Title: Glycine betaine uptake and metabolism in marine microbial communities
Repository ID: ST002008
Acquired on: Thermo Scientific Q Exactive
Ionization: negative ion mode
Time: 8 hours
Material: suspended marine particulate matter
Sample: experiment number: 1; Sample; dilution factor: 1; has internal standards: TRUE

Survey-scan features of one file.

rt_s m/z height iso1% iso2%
143 185.1177 1.4e5 - -
143 141.0005 9.4e4 - -
144 137.0235 2.1e5 - -
144 346.0392 1.3e5 - -
144 146.0239 1.1e5 - -
145 201.1491 3.0e5 - -
145 369.2129 2.4e5 - -
145 61.0046 2.1e5 - -
146 60.8696 7.0e5 - -
146 171.0114 3.1e5 - -
146 179.0342 1.5e5 - -
146 239.1401 1.5e5 - -
146 97.0396 1.4e5 - -
146 147.0667 1.3e5 - -
147 61.0359 3.5e5 - -
147 227.2015 1.1e5 - -
147 281.2487 9.4e4 - -
147 60.9667 6.6e5 - -
147 173.1176 2.5e5 - -
147 325.1862 2.4e5 - -
147 129.0547 1.8e5 - -
147 148.0697 1.4e5 - -
148 61.0167 5.8e5 - -
148 242.1762 4.3e5 - -
148 102.0549 1.4e5 - -
149 245.1395 3.1e5 - -
149 193.0501 2.8e5 - -
149 138.0187 1.9e5 - -
149 281.1608 1.8e5 - -
149 100.0393 1.5e5 - -
150 383.0959 1.7e5 - -
151 171.1020 4.9e5 - -
151 154.0865 1.9e5 - -
152 149.0599 2.5e5 - -
153 116.9334 4.6e5 - -
153 61.0270 3.3e5 - -
153 178.9023 1.5e5 - -
154 60.9789 2.0e5 - -
154 112.9981 1.1e5 - -
155 105.0447 4.6e5 - -
155 134.0350 4.1e5 - -
156 136.0506 5.9e5 - -
156 163.0617 5.5e5 - -
156 123.0554 5.1e5 - -
156 124.0506 4.0e5 - -
156 199.0972 2.7e5 - -
156 144.0558 2.3e5 - -
156 107.0240 2.3e5 - -
157 170.0815 3.9e5 - -
157 169.0080 3.5e5 - -
157 200.0935 1.0e5 - -
158 120.0556 7.0e5 - -
158 121.0508 6.9e5 - -
158 130.0400 5.5e5 - -
158 118.0400 5.4e5 - -
158 157.0511 5.0e5 - -
158 171.0667 4.8e5 - -
158 133.0510 4.8e5 - -
158 147.0667 4.4e5 - -
158 122.0347 3.3e5 - -
158 110.0349 2.7e5 - -
158 187.1334 2.6e5 - -
158 149.0460 2.6e5 - -
158 146.0715 2.3e5 - -
158 189.0776 2.3e5 - -
158 99.0188 2.2e5 - -
158 213.0891 2.1e5 - -
158 95.0239 2.1e5 - -
158 135.0667 1.7e5 - -
158 90.0086 1.7e5 - -
158 149.0000 1.7e5 - -
158 239.1059 1.6e5 - -
158 162.0778 1.6e5 - -
158 174.0666 1.5e5 - -
158 165.0401 9.6e4 - -
159 162.9593 1.3e5 - -
159 311.1688 1.0e5 - -
159 186.0780 6.0e5 - -
159 148.0507 5.4e5 - -
159 81.0446 5.1e5 - -
159 82.0286 4.7e5 - -
159 150.0664 4.6e5 - -
159 159.0668 4.3e5 - -
159 111.0553 4.2e5 - -
159 138.0663 3.8e5 - -
159 173.0821 3.4e5 - -
159 175.0619 3.3e5 - -
159 172.0622 2.9e5 - -
159 134.0714 2.5e5 - -
159 162.0666 2.4e5 - -
159 161.0818 2.2e5 - -
159 125.0346 1.5e5 - -
160 135.0442 2.9e5 - -
161 92.0205 6.2e5 - -
161 93.0002 5.6e5 - -
161 167.0867 3.9e5 - -
161 60.9566 3.1e5 - -
161 76.9688 1.6e5 - -
161 189.1127 1.5e5 - -
162 157.0862 6.5e5 - -
